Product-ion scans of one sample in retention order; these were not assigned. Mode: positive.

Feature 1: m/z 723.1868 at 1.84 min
moz: 441.0911 | abundance: 1.00 / moz: 399.0813 | abundance: 0.50 / moz: 381.0709 | abundance: 0.45 / moz: 261.0284 | abundance: 0.43 / moz: 321.0491 | abundance: 0.38 / moz: 279.0386 | abundance: 0.21 / moz: 291.0374 | abundance: 0.16 / moz: 351.0593 | abundance: 0.14 / moz: 240.0238 | abundance: 0.08 / moz: 333.0473 | abundance: 0.04

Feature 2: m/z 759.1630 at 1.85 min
moz: 417.0463 | abundance: 1.00 / moz: 441.0904 | abundance: 0.76 / moz: 261.0291 | abundance: 0.58 / moz: 321.0497 | abundance: 0.41 / moz: 399.0813 | abundance: 0.34 / moz: 381.0699 | abundance: 0.29 / moz: 279.0392 | abundance: 0.26 / moz: 435.0572 | abundance: 0.15 / moz: 351.0601 | abundance: 0.14 / moz: 291.0397 | abundance: 0.14

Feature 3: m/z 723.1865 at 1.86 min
moz: 441.0920 | abundance: 1.00 / moz: 381.0703 | abundance: 0.46 / moz: 399.0808 | abundance: 0.45 / moz: 261.0279 | abundance: 0.44 / moz: 321.0492 | abundance: 0.34 / moz: 279.0385 | abundance: 0.18 / moz: 351.0597 | abundance: 0.14 / moz: 291.0392 | abundance: 0.08 / moz: 243.0170 | abundance: 0.06 / moz: 381.1372 | abundance: 0.05

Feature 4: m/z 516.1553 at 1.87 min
moz: 365.1052 | abundance: 1.00 / moz: 174.0388 | abundance: 0.34 / moz: 203.0528 | abundance: 0.17 / moz: 185.0422 | abundance: 0.13 / moz: 141.0849 | abundance: 0.05 / moz: 417.4908 | abundance: 0.04 / moz: 451.5359 | abundance: 0.04

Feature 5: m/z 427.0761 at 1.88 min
moz: 261.0280 | abundance: 1.00 / moz: 279.0385 | abundance: 0.50 / moz: 321.0496 | abundance: 0.33 / moz: 291.0391 | abundance: 0.21 / moz: 427.0778 | abundance: 0.20 / moz: 243.0172 | abundance: 0.17 / moz: 265.0227 | abundance: 0.14 / moz: 201.0074 | abundance: 0.14 / moz: 170.9970 | abundance: 0.12 / moz: 219.0175 | abundance: 0.11

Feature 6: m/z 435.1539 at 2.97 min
moz: 435.1538 | abundance: 1.00 / moz: 269.1060 | abundance: 0.71 / moz: 158.9965 | abundance: 0.63 / moz: 177.0068 | abundance: 0.43 / moz: 407.1599 | abundance: 0.29 / moz: 287.1164 | abundance: 0.25 / moz: 219.0171 | abundance: 0.13 / moz: 116.9860 | abundance: 0.10 / moz: 98.9760 | abundance: 0.08 / moz: 265.0209 | abundance: 0.07

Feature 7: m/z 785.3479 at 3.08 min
moz: 435.1534 | abundance: 1.00 / moz: 407.1586 | abundance: 0.41 / moz: 389.1476 | abundance: 0.12 / moz: 739.3411 | abundance: 0.05 / moz: 745.8067 | abundance: 0.05 / moz: 336.4142 | abundance: 0.05 / moz: 336.3787 | abundance: 0.05

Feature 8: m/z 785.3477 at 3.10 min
moz: 435.1533 | abundance: 1.00 / moz: 407.1585 | abundance: 0.41 / moz: 389.1501 | abundance: 0.15 / moz: 336.3700 | abundance: 0.08 / moz: 336.4050 | abundance: 0.06 / moz: 631.9117 | abundance: 0.06 / moz: 568.8936 | abundance: 0.05 / moz: 520.4327 | abundance: 0.05 / moz: 75.0756 | abundance: 0.05 / moz: 360.3562 | abundance: 0.05

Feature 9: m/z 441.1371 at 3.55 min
moz: 441.1403 | abundance: 1.00 / moz: 335.0942 | abundance: 0.60 / moz: 168.7939 | abundance: 0.06 / moz: 302.0006 | abundance: 0.06 / moz: 236.9550 | abundance: 0.06 / moz: 422.0549 | abundance: 0.06 / moz: 78.0030 | abundance: 0.06 / moz: 86.0906 | abundance: 0.05

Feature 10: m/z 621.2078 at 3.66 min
moz: 575.2015 | abundance: 1.00 / moz: 291.0386 | abundance: 0.25 / moz: 249.0281 | abundance: 0.18 / moz: 621.2157 | abundance: 0.13 / moz: 461.1706 | abundance: 0.11 / moz: 363.1113 | abundance: 0.10 / moz: 323.1162 | abundance: 0.06 / moz: 267.0389 | abundance: 0.05 / moz: 443.1580 | abundance: 0.05 / moz: 201.0063 | abundance: 0.05

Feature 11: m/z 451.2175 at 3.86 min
moz: 149.0960 | abundance: 1.00 / moz: 167.1064 | abundance: 0.37 / moz: 293.1384 | abundance: 0.35 / moz: 311.1480 | abundance: 0.32 / moz: 81.0705 | abundance: 0.27 / moz: 329.1591 | abundance: 0.15 / moz: 165.1122 | abundance: 0.07

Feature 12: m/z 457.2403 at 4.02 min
moz: 457.2463 | abundance: 1.00 / moz: 279.1927 | abundance: 0.16 / moz: 337.1082 | abundance: 0.04 / moz: 277.1778 | abundance: 0.03 / moz: 201.0367 | abundance: 0.02 / moz: 336.3489 | abundance: 0.01 / moz: 342.2880 | abundance: 0.01 / moz: 296.9194 | abundance: 0.01 / moz: 163.9870 | abundance: 0.01 / moz: 276.0537 | abundance: 0.01

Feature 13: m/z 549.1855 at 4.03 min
moz: 503.1796 | abundance: 1.00 / moz: 291.0386 | abundance: 0.39 / moz: 355.0908 | abundance: 0.15 / moz: 337.0800 | abundance: 0.14 / moz: 249.0283 | abundance: 0.10 / moz: 549.1856 | abundance: 0.07 / moz: 293.0545 | abundance: 0.05 / moz: 153.1272 | abundance: 0.04

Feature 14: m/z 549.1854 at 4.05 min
moz: 503.1792 | abundance: 1.00 / moz: 291.0381 | abundance: 0.33 / moz: 337.0799 | abundance: 0.19 / moz: 355.0905 | abundance: 0.18 / moz: 549.1866 | abundance: 0.09 / moz: 293.0537 | abundance: 0.08 / moz: 249.0279 | abundance: 0.08 / moz: 275.0448 | abundance: 0.06 / moz: 153.1275 | abundance: 0.05 / moz: 441.1412 | abundance: 0.05

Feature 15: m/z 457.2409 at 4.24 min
moz: 457.2448 | abundance: 1.00 / moz: 277.1776 | abundance: 0.19 / moz: 203.0525 | abundance: 0.16 / moz: 207.1363 | abundance: 0.01 / moz: 319.7247 | abundance: 0.01

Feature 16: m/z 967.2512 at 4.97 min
moz: 659.1390 | abundance: 1.00 / moz: 497.1082 | abundance: 0.97 / moz: 163.0388 | abundance: 0.59 / moz: 300.0622 | abundance: 0.22 / moz: 451.1011 | abundance: 0.17 / moz: 479.0964 | abundance: 0.16 / moz: 435.1083 | abundance: 0.08 / moz: 821.1872 | abundance: 0.05 / moz: 300.9569 | abundance: 0.05 / moz: 840.5664 | abundance: 0.05

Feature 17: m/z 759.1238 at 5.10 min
moz: 417.0494 | abundance: 1.00 / moz: 399.0387 | abundance: 0.85 / moz: 255.0164 | abundance: 0.42 / moz: 211.0280 | abundance: 0.39 / moz: 163.0389 | abundance: 0.32 / moz: 389.0536 | abundance: 0.30 / moz: 371.0443 | abundance: 0.25 / moz: 237.0071 | abundance: 0.24 / moz: 327.0533 | abundance: 0.19 / moz: 355.0471 | abundance: 0.18

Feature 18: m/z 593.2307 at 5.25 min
moz: 593.2305 | abundance: 1.00 / moz: 367.1063 | abundance: 0.27 / moz: 533.2051 | abundance: 0.15 / moz: 473.1870 | abundance: 0.06 / moz: 283.0854 | abundance: 0.04 / moz: 265.0731 | abundance: 0.02 / moz: 385.1183 | abundance: 0.02 / moz: 567.1471 | abundance: 0.01 / moz: 462.3077 | abundance: 0.01 / moz: 287.0258 | abundance: 0.01

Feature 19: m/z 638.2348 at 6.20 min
moz: 606.2073 | abundance: 1.00 / moz: 367.1289 | abundance: 0.68 / moz: 562.2181 | abundance: 0.54 / moz: 355.1294 | abundance: 0.29 / moz: 339.1348 | abundance: 0.16 / moz: 530.1913 | abundance: 0.15 / moz: 574.1805 | abundance: 0.12 / moz: 354.1217 | abundance: 0.11 / moz: 502.1960 | abundance: 0.09 / moz: 534.2280 | abundance: 0.08

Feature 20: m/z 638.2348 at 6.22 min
moz: 606.2078 | abundance: 1.00 / moz: 367.1285 | abundance: 0.59 / moz: 562.2164 | abundance: 0.52 / moz: 355.1299 | abundance: 0.32 / moz: 530.1944 | abundance: 0.16 / moz: 502.1981 | abundance: 0.13 / moz: 574.1837 | abundance: 0.13 / moz: 520.2104 | abundance: 0.12 / moz: 148.0764 | abundance: 0.12 / moz: 335.1038 | abundance: 0.10

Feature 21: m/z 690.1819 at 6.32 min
moz: 493.1119 | abundance: 1.00 / moz: 163.0390 | abundance: 0.69 / moz: 285.0750 | abundance: 0.39 / moz: 313.0699 | abundance: 0.07 / moz: 331.0823 | abundance: 0.06 / moz: 271.0632 | abundance: 0.05 / moz: 245.2460 | abundance: 0.05 / moz: 95.9610 | abundance: 0.04

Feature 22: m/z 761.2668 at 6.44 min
moz: 204.0654 | abundance: 1.00 / moz: 339.1334 | abundance: 0.38 / moz: 411.1193 | abundance: 0.31 / moz: 184.0733 | abundance: 0.15 / moz: 443.1453 | abundance: 0.13 / moz: 136.0756 | abundance: 0.13 / moz: 302.1265 | abundance: 0.11 / moz: 255.1132 | abundance: 0.09 / moz: 572.4714 | abundance: 0.09 / moz: 122.0600 | abundance: 0.08

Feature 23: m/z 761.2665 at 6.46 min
moz: 204.0654 | abundance: 1.00 / moz: 411.1187 | abundance: 0.37 / moz: 339.1337 | abundance: 0.36 / moz: 184.0737 | abundance: 0.19 / moz: 284.1169 | abundance: 0.14 / moz: 443.1421 | abundance: 0.12 / moz: 255.1122 | abundance: 0.11 / moz: 122.0606 | abundance: 0.11 / moz: 336.6661 | abundance: 0.08 / moz: 302.1236 | abundance: 0.08

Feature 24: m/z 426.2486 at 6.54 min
moz: 385.1617 | abundance: 1.00 / moz: 213.1487 | abundance: 0.08 / moz: 295.1786 | abundance: 0.07 / moz: 386.0633 | abundance: 0.07 / moz: 235.2783 | abundance: 0.07 / moz: 105.0912 | abundance: 0.06 / moz: 51.9323 | abundance: 0.05

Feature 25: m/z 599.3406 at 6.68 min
moz: 289.0529 | abundance: 1.00 / moz: 599.3399 | abundance: 0.62 / moz: 245.0624 | abundance: 0.12 / moz: 555.3463 | abundance: 0.12 / moz: 351.2870 | abundance: 0.09 / moz: 333.2754 | abundance: 0.09 / moz: 581.3307 | abundance: 0.07

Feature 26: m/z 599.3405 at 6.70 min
moz: 289.0525 | abundance: 1.00 / moz: 599.3398 | abundance: 0.67 / moz: 555.3533 | abundance: 0.13 / moz: 245.0645 | abundance: 0.10 / moz: 333.2778 | abundance: 0.08 / moz: 581.3306 | abundance: 0.06 / moz: 351.2865 | abundance: 0.06 / moz: 255.8183 | abundance: 0.05 / moz: 579.5371 | abundance: 0.04 / moz: 112.0279 | abundance: 0.04

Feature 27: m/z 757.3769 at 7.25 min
moz: 184.0732 | abundance: 1.00 / moz: 185.0768 | abundance: 0.13

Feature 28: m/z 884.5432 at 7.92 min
moz: 884.5432 | abundance: 1.00 / moz: 605.2393 | abundance: 0.28 / moz: 545.2184 | abundance: 0.28 / moz: 606.2462 | abundance: 0.25 / moz: 533.2165 | abundance: 0.15 / moz: 547.2338 | abundance: 0.15 / moz: 607.2539 | abundance: 0.14 / moz: 608.2581 | abundance: 0.11 / moz: 534.2219 | abundance: 0.07 / moz: 548.2356 | abundance: 0.07

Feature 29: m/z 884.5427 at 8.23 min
moz: 884.5425 | abundance: 1.00 / moz: 605.2389 | abundance: 0.32 / moz: 545.2183 | abundance: 0.29 / moz: 606.2458 | abundance: 0.23 / moz: 607.2534 | abundance: 0.16 / moz: 547.2332 | abundance: 0.16 / moz: 533.2148 | abundance: 0.13 / moz: 608.2581 | abundance: 0.12 / moz: 548.2377 | abundance: 0.09 / moz: 534.2231 | abundance: 0.07

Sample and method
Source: Salvia apiana
Mass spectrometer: Orbitrap Fusion
Material: leaf
Setting: botanical garden, adult live plants
Title: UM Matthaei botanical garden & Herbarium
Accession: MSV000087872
